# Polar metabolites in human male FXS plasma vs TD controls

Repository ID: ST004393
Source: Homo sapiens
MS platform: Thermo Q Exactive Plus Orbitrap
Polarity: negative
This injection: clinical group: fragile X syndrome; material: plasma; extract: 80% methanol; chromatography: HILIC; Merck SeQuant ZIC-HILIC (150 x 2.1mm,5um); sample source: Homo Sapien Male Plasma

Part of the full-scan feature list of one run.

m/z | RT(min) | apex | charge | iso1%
175.936 | 10.84 | 6.7e5 | - | -
254.911 | 10.84 | 4.6e5 | - | -
94.003 | 10.84 | 4.0e5 | - | -
202.073 | 10.84 | 3.9e5 | - | -
173.046 | 10.84 | 3.7e5 | - | -
108.038 | 10.84 | 3.2e5 | - | -
214.073 | 10.84 | 2.6e5 | - | -
160.062 | 10.84 | 2.3e5 | - | -
134.071 | 10.84 | 2.3e5 | - | -
156.926 | 10.84 | 2.2e5 | - | -
178.061 | 10.84 | 2.0e5 | - | -
98.035 | 10.84 | 2.0e5 | - | -
336.859 | 10.84 | 1.9e5 | - | -
183.067 | 10.84 | 1.9e5 | - | -
84.019 | 10.84 | 1.8e5 | - | -
200.093 | 10.84 | 1.8e5 | - | -
176.941 | 10.84 | 1.7e5 | - | -
76.003 | 10.84 | 1.6e5 | - | -
148.062 | 10.84 | 1.6e5 | - | -
191.093 | 10.84 | 1.5e5 | - | -
199.062 | 10.84 | 1.5e5 | - | -
212.094 | 10.84 | 1.5e5 | - | -
162.030 | 10.84 | 1.4e5 | - | -
94.040 | 10.84 | 1.4e5 | - | -
165.077 | 10.84 | 1.3e5 | - | -
137.046 | 10.84 | 1.3e5 | - | -
213.078 | 10.84 | 1.3e5 | - | -
158.035 | 10.84 | 1.3e5 | - | -
136.939 | 10.84 | 1.2e5 | - | -
205.072 | 10.84 | 1.2e5 | - | -
224.094 | 10.84 | 1.1e5 | - | -
172.051 | 10.84 | 1.1e5 | - | -
149.035 | 10.84 | 1.1e5 | - | -
176.082 | 10.84 | 1.1e5 | - | -
254.894 | 10.84 | 1.1e5 | - | -
118.003 | 10.84 | 1.1e5 | - | -
218.068 | 10.84 | 9.8e4 | - | -
218.905 | 10.84 | 9.8e4 | - | -
182.046 | 10.84 | 9.4e4 | - | -
167.057 | 10.84 | 8.8e4 | - | -
79.029 | 10.84 | 8.7e4 | - | -
117.045 | 10.84 | 8.4e4 | - | -
126.055 | 10.84 | 7.9e4 | - | -
240.100 | 10.84 | 7.0e4 | - | -
188.093 | 10.84 | 6.9e4 | - | -
115.050 | 10.84 | 6.6e4 | - | -
389.051 | 10.84 | 3.6e5 | 1 | 10
456.808 | 10.84 | 7.5e4 | - | -
196.923 | 10.86 | 8.9e5 | - | -
97.958 | 10.86 | 7.5e5 | - | -
94.992 | 10.86 | 2.2e5 | - | -
176.916 | 10.86 | 1.9e5 | - | -
236.883 | 10.86 | 1.7e5 | - | -
196.931 | 10.86 | 1.5e5 | - | -
195.926 | 10.86 | 1.4e5 | - | -
254.982 | 10.86 | 1.4e5 | - | -
152.917 | 10.86 | 1.0e5 | - | -
144.066 | 10.86 | 7.0e4 | - | -
434.813 | 10.86 | 6.8e4 | - | -
330.842 | 10.87 | 1.2e5 | - | -
291.084 | 10.88 | 6.0e5 | - | -
96.928 | 10.88 | 2.2e5 | - | -
94.976 | 10.88 | 1.5e5 | - | -
314.863 | 10.88 | 1.4e5 | - | -
272.922 | 10.88 | 9.9e4 | - | -
84.942 | 10.88 | 6.7e4 | - | -
96.956 | 10.91 | 3.7e5 | - | -
191.008 | 10.91 | 2.0e5 | - | -
96.950 | 10.91 | 1.4e5 | - | -
108.019 | 10.93 | 7.9e5 | - | -
74.992 | 10.93 | 1.9e5 | - | -
94.976 | 10.93 | 1.7e5 | - | -
122.043 | 10.93 | 7.8e4 | - | -
185.154 | 10.93 | 7.3e4 | - | -
293.997 | 10.94 | 1.4e5 | - | -
294.994 | 10.96 | 5.1e5 | 1 | 7
174.946 | 10.96 | 2.7e5 | - | -
371.975 | 10.96 | 2.6e5 | - | -
216.981 | 10.96 | 1.5e5 | - | -
199.073 | 10.96 | 1.4e5 | - | -
164.071 | 10.96 | 8.1e4 | - | -
250.986 | 10.96 | 8.0e4 | - | -
450.949 | 10.96 | 1.6e5 | 1 | 22
147.029 | 10.98 | 2.2e5 | - | -
234.914 | 10.98 | 1.3e5 | - | -
336.899 | 10.98 | 1.1e5 | 1 | 24
252.924 | 10.98 | 1.1e5 | - | -
154.998 | 10.98 | 8.5e4 | - | -
82.945 | 10.98 | 8.0e4 | - | -
137.023 | 10.98 | 7.2e4 | - | -
502.930 | 10.99 | 2.7e5 | 1 | 26
101.023 | 11.00 | 7.0e5 | - | -
93.008 | 11.00 | 6.1e5 | - | -
82.040 | 11.00 | 5.8e5 | - | -
75.007 | 11.00 | 5.5e5 | - | -
119.024 | 11.00 | 3.6e5 | - | -
138.066 | 11.00 | 3.4e5 | - | -
146.071 | 11.00 | 3.3e5 | - | -
135.030 | 11.00 | 3.3e5 | - | -
94.003 | 11.00 | 3.2e5 | - | -
